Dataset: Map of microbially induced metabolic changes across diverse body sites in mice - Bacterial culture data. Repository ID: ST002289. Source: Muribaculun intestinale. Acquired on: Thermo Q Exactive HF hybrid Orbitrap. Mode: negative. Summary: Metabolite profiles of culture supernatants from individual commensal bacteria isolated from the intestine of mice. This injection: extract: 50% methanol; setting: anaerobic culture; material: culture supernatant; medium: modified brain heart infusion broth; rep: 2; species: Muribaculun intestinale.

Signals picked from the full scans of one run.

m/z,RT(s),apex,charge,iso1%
115.003,248,8.8e5,1,4
316.737,248,1.9e5,-,-
295.066,249,2.3e5,1,11
134.894,250,1.1e6,-,-
61.988,250,1.3e5,-,-
126.904,251,8.7e5,-,-
136.891,251,3.5e5,-,-
306.967,252,1.5e5,-,-
135.894,252,1.3e5,1,4
211.071,252,1.9e5,1,8
185.056,253,9.2e5,1,7
365.118,253,2.4e5,1,13
59.971,253,1.4e5,-,-
215.032,254,2.1e6,1,6
157.900,254,1.4e6,-,-
333.998,254,2.9e5,1,9
278.980,254,2.1e5,1,6
179.055,254,6.6e6,1,0
89.024,254,3.2e6,1,3
57.975,254,2.6e6,-,-
225.060,254,1.7e6,1,7
178.880,254,1.5e6,1,2
71.014,254,8.0e5,1,2
161.045,254,7.6e5,1,6
269.086,254,7.3e5,1,8
113.024,254,6.7e5,1,5
143.034,254,5.6e5,1,6
287.835,254,5.3e5,1,3
264.828,254,5.2e5,1,2
180.059,254,4.2e5,1,3
59.013,254,4.0e5,-,-
199.880,254,2.5e5,-,-
82.954,254,2.5e5,-,-
119.034,254,2.4e5,-,-
131.034,254,1.8e5,1,5
87.008,254,1.4e5,-,-
158.900,254,1.4e5,1,5
351.092,255,1.1e5,1,16
264.071,256,9.5e5,1,9
101.024,256,4.8e5,-,-
340.186,256,2.4e5,1,17
188.948,256,1.4e5,-,-
116.928,257,8.5e5,-,-
135.970,257,2.3e5,-,-
309.118,258,2.3e5,1,11
171.946,258,1.5e5,-,-
105.960,258,1.1e5,-,-
129.055,259,9.8e5,1,6
243.967,259,4.3e5,1,6
312.093,261,2.2e6,1,12
119.976,261,8.1e5,1,2
302.065,261,2.8e5,1,10
134.047,261,2.6e5,1,4
351.104,261,1.8e5,1,11
266.088,261,1.3e5,1,9
409.145,262,1.3e5,1,17
229.082,263,1.2e6,1,10
155.873,264,1.4e5,-,-
192.033,266,3.5e5,1,5
243.061,266,3.0e5,1,8
135.031,267,3.1e6,1,5
326.171,268,5.8e5,1,14
241.118,269,1.2e6,1,11
276.098,270,1.4e5,1,12
409.244,270,1.1e5,1,20
194.102,271,1.5e5,1,6
190.928,274,3.5e5,1,2
170.056,274,1.5e5,1,6
218.816,274,1.1e5,-,-
241.082,274,1.1e5,1,8
291.097,275,1.4e5,1,15
241.118,276,4.7e6,1,12
326.134,276,2.4e5,1,15
483.244,276,2.0e5,1,25
309.105,276,1.8e5,1,12
421.181,276,1.3e5,1,21
277.095,276,1.1e5,1,10
304.113,276,2.7e5,1,10
197.807,279,7.5e5,1,2
195.810,279,6.1e5,1,2
128.008,281,2.1e5,-,-
288.875,281,2.0e5,1,4
129.019,281,1.2e5,-,-
128.008,281,2.5e5,-,-
471.265,281,1.5e5,1,32
165.018,281,1.5e5,1,8
290.098,282,5.0e5,1,11
130.039,282,2.9e5,1,5
128.061,282,2.6e5,1,7
327.027,282,1.9e5,1,12
312.119,282,1.9e5,1,16
187.941,282,1.7e5,-,-
227.103,282,7.1e6,1,11
356.145,282,1.6e6,1,16
455.213,282,1.5e6,1,19
378.126,282,2.9e5,1,15
119.975,282,1.6e5,-,-
129.038,283,2.7e6,1,2
257.077,283,1.5e6,1,10
84.009,283,9.1e5,1,3
